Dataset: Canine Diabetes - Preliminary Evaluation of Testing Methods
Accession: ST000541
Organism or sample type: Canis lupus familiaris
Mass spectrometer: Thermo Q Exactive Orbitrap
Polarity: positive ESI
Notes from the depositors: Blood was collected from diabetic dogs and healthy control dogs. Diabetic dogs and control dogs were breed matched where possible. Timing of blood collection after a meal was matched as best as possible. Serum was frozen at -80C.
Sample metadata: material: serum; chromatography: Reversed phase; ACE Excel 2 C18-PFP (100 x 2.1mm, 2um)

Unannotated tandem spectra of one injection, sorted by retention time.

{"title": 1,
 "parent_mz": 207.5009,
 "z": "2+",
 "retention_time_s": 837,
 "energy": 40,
 "peak_list": [[84.960,1000],[102.970,231],[143.996,134],[115.964,91],[155.975,87],[120.981,81],[68.943,40],[125.986,31],[153.959,30],[133.974,26]]}

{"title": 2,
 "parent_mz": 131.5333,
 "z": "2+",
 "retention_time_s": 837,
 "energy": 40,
 "peak_list": [[97.010,1000],[88.004,579],[98.007,265],[99.512,221],[115.964,215],[133.974,151],[89.002,149],[106.015,126],[108.517,95],[116.972,86]]}

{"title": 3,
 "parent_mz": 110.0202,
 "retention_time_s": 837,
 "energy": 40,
 "peak_list": [[87.004,1000],[97.010,522],[88.004,401],[96.009,208],[74.998,156],[72.937,55],[106.015,43],[84.003,43],[79.076,29]]}

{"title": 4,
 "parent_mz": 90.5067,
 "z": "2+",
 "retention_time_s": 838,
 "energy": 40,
 "peak_list": [[173.467,1000],[169.088,938],[71.713,918],[65.074,882],[126.835,862],[71.870,778]]}

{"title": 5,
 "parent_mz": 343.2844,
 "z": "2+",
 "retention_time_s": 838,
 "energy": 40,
 "peak_list": [[184.073,1000],[264.268,570],[86.097,507],[125.000,266],[82.065,184],[185.078,64],[57.070,57],[414.692,56],[359.558,55],[142.985,54]]}

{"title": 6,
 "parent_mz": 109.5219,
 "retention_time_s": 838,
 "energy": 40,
 "peak_list": [[87.004,1000],[96.009,272],[74.998,154],[84.003,110],[72.937,82],[98.013,77],[71.940,56],[90.947,47],[86.006,42],[77.999,37]]}

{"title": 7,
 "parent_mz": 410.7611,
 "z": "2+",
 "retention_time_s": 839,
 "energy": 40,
 "peak_list": [[343.194,1000],[86.096,524],[351.580,156],[163.016,156],[147.794,149],[125.000,132],[278.245,127],[196.077,126],[171.448,123],[71.073,117]]}

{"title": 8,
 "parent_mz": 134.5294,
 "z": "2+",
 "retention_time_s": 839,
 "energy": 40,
 "peak_list": [[99.006,1000],[100.006,675],[90.001,644],[91.001,368],[101.509,283],[119.957,199],[137.968,193],[102.508,166],[109.011,122],[121.957,119]]}

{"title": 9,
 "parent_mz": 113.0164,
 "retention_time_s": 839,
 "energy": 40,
 "peak_list": [[98.007,1000],[89.002,429],[99.006,158],[107.013,102],[90.001,99],[108.011,89],[101.049,64]]}

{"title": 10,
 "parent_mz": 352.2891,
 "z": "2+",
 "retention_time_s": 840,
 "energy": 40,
 "peak_list": [[184.073,1000],[86.097,418],[264.269,417],[230.140,347],[125.000,302],[148.086,137],[82.065,123],[57.070,113],[265.274,67],[124.087,67]]}

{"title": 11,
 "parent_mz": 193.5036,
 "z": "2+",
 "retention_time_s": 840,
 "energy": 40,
 "peak_list": [[155.974,1000],[135.044,761],[102.949,670],[125.964,526],[143.975,495],[178.991,340],[84.938,140],[58.066,124],[300.315,100],[120.958,98]]}

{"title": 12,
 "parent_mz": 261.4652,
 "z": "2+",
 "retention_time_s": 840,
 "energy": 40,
 "peak_list": [[155.975,1000],[56.062,565],[72.637,533],[110.224,530],[234.750,514],[248.131,513],[240.124,507],[54.740,505],[95.569,502],[79.688,497]]}

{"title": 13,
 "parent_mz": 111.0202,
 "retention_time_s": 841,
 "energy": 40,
 "peak_list": [[97.009,1000],[88.004,483],[87.004,391],[106.015,102],[98.007,94],[89.002,82],[96.009,53],[87.943,49],[69.084,41],[91.066,40]]}

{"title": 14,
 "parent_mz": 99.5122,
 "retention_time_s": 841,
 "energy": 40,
 "peak_list": [[55.055,1000],[72.045,936],[59.061,845],[58.065,837],[57.045,814],[83.013,747],[76.046,585]]}

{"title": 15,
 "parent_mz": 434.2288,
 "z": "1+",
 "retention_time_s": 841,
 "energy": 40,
 "peak_list": [[77.042,1000],[93.037,590],[91.058,516],[79.021,329],[59.031,247],[61.011,221],[411.212,199],[75.026,187],[86.096,98],[105.073,94]]}

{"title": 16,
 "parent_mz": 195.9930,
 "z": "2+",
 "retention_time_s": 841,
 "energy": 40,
 "peak_list": [[155.974,1000],[102.948,632],[125.964,617],[149.961,614],[95.049,479],[68.943,468],[51.940,398],[143.975,396],[67.935,341],[178.991,336]]}

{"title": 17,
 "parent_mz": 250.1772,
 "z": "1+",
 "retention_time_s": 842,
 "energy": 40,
 "peak_list": [[92.076,1000],[250.176,989],[142.851,667],[76.883,570],[162.910,533]]}

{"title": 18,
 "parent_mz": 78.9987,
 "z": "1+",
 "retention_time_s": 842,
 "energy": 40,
 "peak_list": [[52.019,1000],[60.045,243],[73.092,111],[55.092,107],[59.645,99]]}

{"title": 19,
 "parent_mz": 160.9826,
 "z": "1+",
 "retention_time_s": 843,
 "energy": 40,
 "peak_list": [[120.056,1000],[121.128,929],[110.098,923],[81.019,895]]}

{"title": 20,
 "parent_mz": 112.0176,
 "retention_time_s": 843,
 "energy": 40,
 "peak_list": [[98.007,1000],[97.010,821],[89.002,681],[88.004,630],[106.015,146],[92.076,109],[89.891,99]]}

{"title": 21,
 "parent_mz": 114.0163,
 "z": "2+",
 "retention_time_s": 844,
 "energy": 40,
 "peak_list": [[71.029,1000],[99.006,439],[80.034,430],[90.001,360],[100.006,272],[91.001,268],[121.966,256],[82.537,244],[119.957,158],[74.060,141]]}

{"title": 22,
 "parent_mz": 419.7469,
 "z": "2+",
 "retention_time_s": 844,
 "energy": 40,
 "peak_list": [[86.096,1000],[478.325,639],[125.000,478],[184.073,349],[71.073,257],[479.333,160],[506.360,141],[163.016,124],[334.168,117],[140.984,92]]}

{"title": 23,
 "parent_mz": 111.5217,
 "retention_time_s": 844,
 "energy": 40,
 "peak_list": [[97.010,1000],[88.004,511],[98.007,463],[89.002,310],[106.015,91],[102.956,57],[107.013,55],[88.997,45],[57.935,45]]}

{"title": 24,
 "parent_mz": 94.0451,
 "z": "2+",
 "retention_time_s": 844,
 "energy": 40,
 "peak_list": [[71.029,1000],[80.034,481],[54.034,149],[68.527,91],[82.537,80],[96.044,78],[67.029,57],[59.521,52],[67.055,48],[62.024,45]]}

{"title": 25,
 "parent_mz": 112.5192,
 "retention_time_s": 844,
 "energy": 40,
 "peak_list": [[98.007,1000],[89.002,622],[107.012,262],[99.006,221],[90.000,72]]}

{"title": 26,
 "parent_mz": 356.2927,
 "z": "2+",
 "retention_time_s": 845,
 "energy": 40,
 "peak_list": [[184.073,1000],[86.096,285],[125.000,263],[673.144,188],[361.556,179],[309.898,169],[366.883,163],[92.877,156],[219.610,156],[107.798,155]]}

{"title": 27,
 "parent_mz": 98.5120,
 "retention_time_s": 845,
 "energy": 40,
 "peak_list": [[57.045,1000],[57.053,185],[72.044,160],[53.933,114]]}

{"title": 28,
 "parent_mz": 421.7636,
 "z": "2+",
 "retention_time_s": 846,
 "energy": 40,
 "peak_list": [[86.096,1000],[184.073,535],[125.000,396],[506.360,346],[189.006,167],[335.168,148],[71.073,129],[163.002,87],[478.332,84],[81.070,83]]}

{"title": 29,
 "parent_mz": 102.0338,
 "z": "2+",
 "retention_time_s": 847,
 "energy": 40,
 "peak_list": [[60.045,1000],[59.061,229],[61.040,86],[61.048,42],[56.965,37],[79.018,15],[88.023,13],[76.515,13],[67.510,11]]}

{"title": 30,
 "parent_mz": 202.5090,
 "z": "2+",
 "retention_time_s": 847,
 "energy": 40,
 "peak_list": [[116.972,1000],[106.465,995],[113.329,910],[232.415,894],[100.220,885],[119.956,878],[111.789,850],[91.912,830],[155.975,818],[60.550,807]]}

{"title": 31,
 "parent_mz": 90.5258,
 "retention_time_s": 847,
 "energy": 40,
 "peak_list": [[77.252,1000],[80.177,908]]}

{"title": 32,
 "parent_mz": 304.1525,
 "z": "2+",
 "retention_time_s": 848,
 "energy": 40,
 "peak_list": [[368.517,1000],[579.327,951],[245.628,891],[113.319,876],[312.101,854],[65.052,838],[60.282,824],[204.626,790],[253.573,779],[79.822,777]]}

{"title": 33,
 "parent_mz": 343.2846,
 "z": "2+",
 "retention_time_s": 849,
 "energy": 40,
 "peak_list": [[184.073,1000],[86.096,754],[264.268,657],[125.000,447],[82.065,356],[60.081,88],[79.054,78],[385.253,74],[71.073,73],[394.264,71]]}

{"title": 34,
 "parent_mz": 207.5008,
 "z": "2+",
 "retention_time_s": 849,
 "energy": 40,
 "peak_list": [[84.960,1000],[102.970,172],[143.997,152],[115.964,124],[155.975,55],[68.943,55],[92.083,47],[133.974,42],[120.980,35],[116.972,34]]}

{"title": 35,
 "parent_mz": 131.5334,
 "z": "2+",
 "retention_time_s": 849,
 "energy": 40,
 "peak_list": [[97.010,1000],[88.004,620],[98.007,269],[115.964,212],[99.512,208],[89.002,170],[133.974,139],[106.015,136],[108.517,118],[116.972,86]]}

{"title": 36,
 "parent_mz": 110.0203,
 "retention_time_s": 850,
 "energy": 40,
 "peak_list": [[87.004,1000],[97.009,605],[96.009,308],[88.004,297],[74.998,136],[84.003,59],[106.014,44],[97.952,34]]}

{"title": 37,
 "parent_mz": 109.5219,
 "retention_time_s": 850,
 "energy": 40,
 "peak_list": [[87.004,1000],[96.009,274],[74.998,168],[84.003,99],[86.007,70],[98.013,53],[71.940,51],[72.937,48],[65.992,45],[77.999,38]]}

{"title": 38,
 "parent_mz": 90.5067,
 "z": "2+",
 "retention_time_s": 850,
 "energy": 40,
 "peak_list": [[75.175,1000],[83.232,993],[96.492,934],[72.945,874],[76.265,852],[75.190,844]]}

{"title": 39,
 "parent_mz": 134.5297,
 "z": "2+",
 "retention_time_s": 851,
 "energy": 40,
 "peak_list": [[99.006,1000],[100.006,577],[90.001,574],[91.001,388],[101.509,303],[108.011,176],[119.957,176],[137.967,152],[102.508,148],[110.514,145]]}

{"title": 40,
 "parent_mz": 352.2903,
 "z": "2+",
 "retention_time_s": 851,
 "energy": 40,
 "peak_list": [[184.073,1000],[264.269,604],[86.096,458],[230.139,368],[125.000,265],[148.087,243],[82.065,96],[57.070,91],[265.272,90],[60.081,75]]}

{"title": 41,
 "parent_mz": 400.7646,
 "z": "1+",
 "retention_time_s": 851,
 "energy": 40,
 "peak_list": [[184.073,1000],[86.096,340],[62.472,247],[113.628,246],[169.435,223],[91.859,214],[87.128,203],[81.578,201]]}

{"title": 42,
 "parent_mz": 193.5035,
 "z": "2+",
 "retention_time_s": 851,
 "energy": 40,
 "peak_list": [[135.044,1000],[155.974,823],[125.964,714],[102.948,597],[178.991,251],[143.975,214],[58.065,186],[107.049,146],[96.938,134],[81.628,133]]}

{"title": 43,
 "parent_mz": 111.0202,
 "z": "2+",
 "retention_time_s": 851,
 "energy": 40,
 "peak_list": [[97.010,1000],[88.004,659],[87.004,251],[115.964,244],[89.002,222],[98.008,187],[133.974,79],[116.972,75],[113.964,69],[131.975,64]]}

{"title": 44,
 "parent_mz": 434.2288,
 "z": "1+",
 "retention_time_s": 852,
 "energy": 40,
 "peak_list": [[77.042,1000],[93.037,609],[91.058,474],[79.021,249],[61.011,227],[75.026,213],[59.032,201],[411.213,195],[95.016,109],[105.073,108]]}

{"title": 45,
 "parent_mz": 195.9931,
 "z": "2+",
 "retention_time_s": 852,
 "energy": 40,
 "peak_list": [[155.974,1000],[125.964,615],[102.948,574],[143.975,519],[51.940,493],[68.943,480],[149.961,420],[178.990,349],[67.935,281],[95.049,272]]}

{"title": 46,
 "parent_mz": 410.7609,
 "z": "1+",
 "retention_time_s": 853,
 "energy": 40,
 "peak_list": [[343.193,1000],[92.076,926],[86.097,765],[56.965,389],[403.845,218],[273.896,204],[187.118,203],[66.064,192]]}

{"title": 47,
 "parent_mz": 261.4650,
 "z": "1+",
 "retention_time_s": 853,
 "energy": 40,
 "peak_list": [[155.974,1000],[221.116,749],[186.739,626],[63.250,579],[192.778,563],[57.186,532]]}

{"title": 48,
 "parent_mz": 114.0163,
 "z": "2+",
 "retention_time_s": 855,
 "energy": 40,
 "peak_list": [[71.029,1000],[99.006,563],[80.034,480],[91.001,441],[90.001,380],[100.006,378],[82.537,223],[121.966,223],[74.060,112],[119.957,104]]}

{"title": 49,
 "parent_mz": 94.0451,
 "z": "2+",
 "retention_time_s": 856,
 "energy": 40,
 "peak_list": [[71.029,1000],[80.035,424],[54.034,200],[71.530,113],[68.527,106],[96.044,105],[82.537,85],[68.050,75],[92.084,53],[74.815,47]]}

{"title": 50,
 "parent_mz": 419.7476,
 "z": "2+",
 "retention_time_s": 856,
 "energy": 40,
 "peak_list": [[86.096,1000],[478.327,498],[125.000,322],[184.073,236],[163.016,181],[71.073,93],[506.356,93],[140.984,82],[155.000,80],[479.335,74]]}

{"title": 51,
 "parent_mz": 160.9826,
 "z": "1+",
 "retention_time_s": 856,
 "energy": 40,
 "peak_list": [[120.056,1000]]}

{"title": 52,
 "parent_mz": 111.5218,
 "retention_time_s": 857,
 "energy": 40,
 "peak_list": [[97.010,1000],[88.004,666],[98.007,358],[89.002,358],[108.087,59]]}

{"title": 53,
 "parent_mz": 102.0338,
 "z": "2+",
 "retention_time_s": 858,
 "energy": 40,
 "peak_list": [[60.045,1000],[59.061,232],[61.040,82],[61.048,54],[56.965,31],[88.024,15],[76.515,12],[67.510,12]]}

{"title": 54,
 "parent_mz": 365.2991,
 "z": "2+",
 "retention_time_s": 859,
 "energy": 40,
 "peak_list": [[184.073,1000],[86.096,278],[125.000,231],[262.252,176],[688.339,176],[649.045,174],[679.803,174],[558.497,172],[97.655,165],[264.268,162]]}

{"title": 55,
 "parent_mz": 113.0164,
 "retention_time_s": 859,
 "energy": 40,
 "peak_list": [[98.007,1000],[90.001,292],[99.006,291],[89.002,279],[101.008,66],[63.037,65],[53.968,59]]}

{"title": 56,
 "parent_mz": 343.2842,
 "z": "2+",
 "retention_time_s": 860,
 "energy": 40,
 "peak_list": [[184.073,1000],[264.269,587],[86.096,547],[125.000,303],[82.065,272],[60.081,107],[57.070,92],[262.252,83],[383.406,55],[96.535,53]]}

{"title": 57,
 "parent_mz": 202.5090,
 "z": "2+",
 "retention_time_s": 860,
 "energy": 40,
 "peak_list": [[54.969,1000],[59.908,948],[357.424,861],[189.495,845],[54.422,774],[104.517,772]]}

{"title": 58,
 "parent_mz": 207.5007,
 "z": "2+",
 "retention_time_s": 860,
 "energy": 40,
 "peak_list": [[84.960,1000],[102.970,217],[115.964,151],[143.996,121],[68.943,111],[155.975,60],[133.974,40],[120.981,36],[125.986,33],[241.259,32]]}

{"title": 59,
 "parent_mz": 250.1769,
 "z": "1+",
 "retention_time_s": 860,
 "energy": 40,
 "peak_list": [[152.047,1000],[250.178,853],[57.070,754],[213.005,550],[239.973,540],[128.000,513],[50.035,509],[133.907,460],[110.149,448]]}

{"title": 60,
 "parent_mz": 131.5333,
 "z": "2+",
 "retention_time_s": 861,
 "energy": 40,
 "peak_list": [[97.010,1000],[88.004,620],[98.007,268],[115.964,212],[99.512,203],[89.002,150],[133.974,141],[106.015,139],[108.517,119],[116.972,86]]}
